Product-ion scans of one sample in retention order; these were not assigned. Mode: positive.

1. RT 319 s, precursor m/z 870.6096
    86.0970|0.168
    125.0000|0.083
    184.0733|1.000
    185.0767|0.033
    812.5568|0.179
    813.5602|0.054

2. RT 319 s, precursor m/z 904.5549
    81.0706|0.023
    86.0970|0.227
    95.0861|0.022
    125.0001|0.093
    146.9817|0.025
    184.0733|1.000
    185.0768|0.051
    198.0891|0.050
    721.5405|0.025
    836.5463|0.021
    845.5143|0.036
    846.5033|0.078
    847.4955|0.024
    904.5675|0.110

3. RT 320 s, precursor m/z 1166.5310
    86.0970|0.246
    98.9846|0.042
    104.1073|0.026
    125.0000|0.158
    184.0733|1.000
    185.0773|0.048
    198.0887|0.056
    1129.5371|0.022
    1130.5588|0.067
    1131.5612|0.036
    1166.5444|0.126

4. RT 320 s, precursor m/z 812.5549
    60.0816|0.032
    86.0970|0.169
    125.0000|0.090
    184.0733|1.000
    185.0767|0.031
    812.5566|0.153

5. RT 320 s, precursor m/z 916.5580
    71.0736|0.020
    86.0970|0.215
    125.0000|0.118
    184.0733|1.000
    185.0768|0.035
    658.5071|0.022
    880.5798|0.027
    916.5533|0.148

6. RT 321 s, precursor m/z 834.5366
    60.0815|0.034
    71.0737|0.031
    86.0970|0.317
    104.1074|0.021
    125.0000|0.100
    146.9817|0.131
    184.0733|1.000
    185.0770|0.026
    615.4955|0.273
    616.4990|0.084
    739.4818|0.023
    775.4626|0.062
    776.5732|0.047
    834.5292|0.267

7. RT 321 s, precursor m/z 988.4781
    71.0736|0.026
    86.0970|0.230
    98.9846|0.024
    125.0000|0.147
    184.0734|1.000
    185.0770|0.088
    186.0782|0.023
    988.4918|0.126

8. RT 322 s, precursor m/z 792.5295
    60.0816|0.048
    86.0970|0.249
    125.0000|0.130
    184.0733|1.000
    185.0769|0.033
    792.5296|0.277

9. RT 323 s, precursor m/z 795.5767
    60.0816|0.040
    86.0970|0.195
    125.0000|0.108
    184.0733|1.000
    185.0769|0.044

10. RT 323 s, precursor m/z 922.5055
    86.0970|0.196
    125.0000|0.122
    184.0733|1.000
    185.0770|0.073
    922.5095|0.089

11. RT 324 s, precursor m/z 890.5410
    86.0970|0.190
    125.0001|0.105
    184.0734|1.000
    185.0769|0.028
    890.5432|0.169

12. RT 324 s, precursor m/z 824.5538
    60.0816|0.034
    86.0970|0.163
    125.0000|0.102
    184.0734|1.000
    185.0771|0.034
    756.5536|0.095
    757.5551|0.030
    788.5798|0.037
    824.5616|0.033

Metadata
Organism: Homo sapiens
Material: plasma
Extract: chloroform/methanol (2:1)
Title: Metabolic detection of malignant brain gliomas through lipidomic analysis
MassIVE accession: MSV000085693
